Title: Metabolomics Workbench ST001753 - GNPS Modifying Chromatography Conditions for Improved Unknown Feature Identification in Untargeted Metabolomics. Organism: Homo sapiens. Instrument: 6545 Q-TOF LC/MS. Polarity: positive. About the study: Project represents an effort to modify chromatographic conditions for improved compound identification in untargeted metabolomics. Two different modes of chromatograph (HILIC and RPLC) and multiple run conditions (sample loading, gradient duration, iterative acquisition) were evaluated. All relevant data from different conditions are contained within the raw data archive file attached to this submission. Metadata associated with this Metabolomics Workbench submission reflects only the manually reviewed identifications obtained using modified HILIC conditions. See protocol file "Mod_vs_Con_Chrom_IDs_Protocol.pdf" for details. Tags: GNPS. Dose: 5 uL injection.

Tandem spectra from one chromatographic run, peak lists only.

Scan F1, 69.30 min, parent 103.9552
mz,intensity
45.0343,999
60.0816,257
72.0815,379

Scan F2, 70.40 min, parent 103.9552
mz,intensity
45.0573,999
58.0639,545
58.2878,102
72.0804,803

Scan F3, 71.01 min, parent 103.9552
mz,intensity
72.0793,999

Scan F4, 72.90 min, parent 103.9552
mz,intensity
45.0342,228
58.0650,995
60.0798,999

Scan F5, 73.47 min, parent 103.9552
mz,intensity
45.0342,746
59.0725,710
60.0812,999
77.0126,594
77.0382,716

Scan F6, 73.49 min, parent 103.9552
mz,intensity
44.0501,862
45.0339,999
86.0961,498

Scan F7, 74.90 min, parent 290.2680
mz,intensity
43.0544,212
44.0498,43
86.0571,67
88.0748,374
100.1105,117
118.0849,233
122.0819,68
171.0585,41
242.2479,504
272.2574,97
290.2653,999

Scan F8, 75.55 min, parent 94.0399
mz,intensity
40.0179,248
52.0188,668
67.0284,519
94.0414,999

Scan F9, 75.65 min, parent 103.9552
mz,intensity
60.0800,999
77.0122,689

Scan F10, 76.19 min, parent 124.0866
mz,intensity
42.0344,999
83.0580,171
107.0579,49
124.0851,911

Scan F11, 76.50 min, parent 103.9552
mz,intensity
59.0727,999
59.1120,49

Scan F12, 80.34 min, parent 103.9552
mz,intensity
45.0332,692
60.0792,999
77.0143,963

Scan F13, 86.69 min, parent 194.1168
mz,intensity
58.0648,569
107.0483,349
133.0292,130
135.0453,999
194.1148,600

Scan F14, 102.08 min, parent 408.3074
mz,intensity
45.0343,63
45.0445,42
81.0185,846
89.0610,69
94.0253,411
95.0336,88
99.0800,65
108.0418,65
136.0705,74
150.0846,98
164.1039,189
178.1177,75
179.1086,49
192.1304,56
206.1537,80
221.1727,157
248.1565,105
250.1761,999
266.1700,181

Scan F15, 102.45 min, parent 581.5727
mz,intensity
45.0452,360
99.1156,52
194.1505,130
212.1632,83
281.2916,197
282.2751,186
282.7674,65
283.2806,55
297.2965,44
299.3087,311
300.3135,115
368.2748,87
415.1736,68
519.5239,62
537.5346,999
538.5346,190
563.3484,41
563.5074,66

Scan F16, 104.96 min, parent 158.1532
mz,intensity
41.0385,969
46.0287,769
57.0683,999
102.0883,655
158.1508,518

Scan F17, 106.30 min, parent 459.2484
mz,intensity
45.0453,999
74.0980,65
95.0828,69
119.0873,137
133.0821,55
135.0789,131
255.1706,44
415.2161,57

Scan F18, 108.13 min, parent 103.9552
mz,intensity
45.0341,999
60.0803,728
60.0974,62

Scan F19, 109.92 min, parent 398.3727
mz,intensity
45.0451,999
59.0615,86
95.0824,69
100.1096,56
169.0820,141
210.1785,117
275.1253,66
285.0742,40
303.2648,55
312.3307,48
318.2849,44

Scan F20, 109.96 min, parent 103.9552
mz,intensity
60.0810,999
77.0364,496

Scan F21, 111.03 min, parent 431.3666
mz,intensity
45.0450,999
46.0480,70
89.0613,77
119.0857,508
135.0797,477
148.1040,49
155.0696,51
177.1082,47
179.1806,45
186.1122,50
310.2705,69
330.0915,45
372.3234,77
415.2071,64
415.2455,125

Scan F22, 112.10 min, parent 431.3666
mz,intensity
45.0457,999
46.0464,71
59.0611,41
77.0378,47
83.0493,71
87.0439,146
89.0573,45
97.0679,61
119.0872,70
133.0858,93
135.0800,130

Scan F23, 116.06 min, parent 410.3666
mz,intensity
45.0597,424
59.0618,644
94.0256,999
105.0661,80
194.0708,304
210.1845,104
222.1443,305
230.1553,420
230.1882,55
233.1857,291
256.1624,97
291.2670,576
301.1742,279
348.2901,658
374.3114,566

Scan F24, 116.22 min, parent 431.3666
mz,intensity
43.0191,49
45.0455,999
46.0409,51
89.0582,72
119.0858,339
133.0869,145
151.0746,45
325.2147,75
371.2166,84
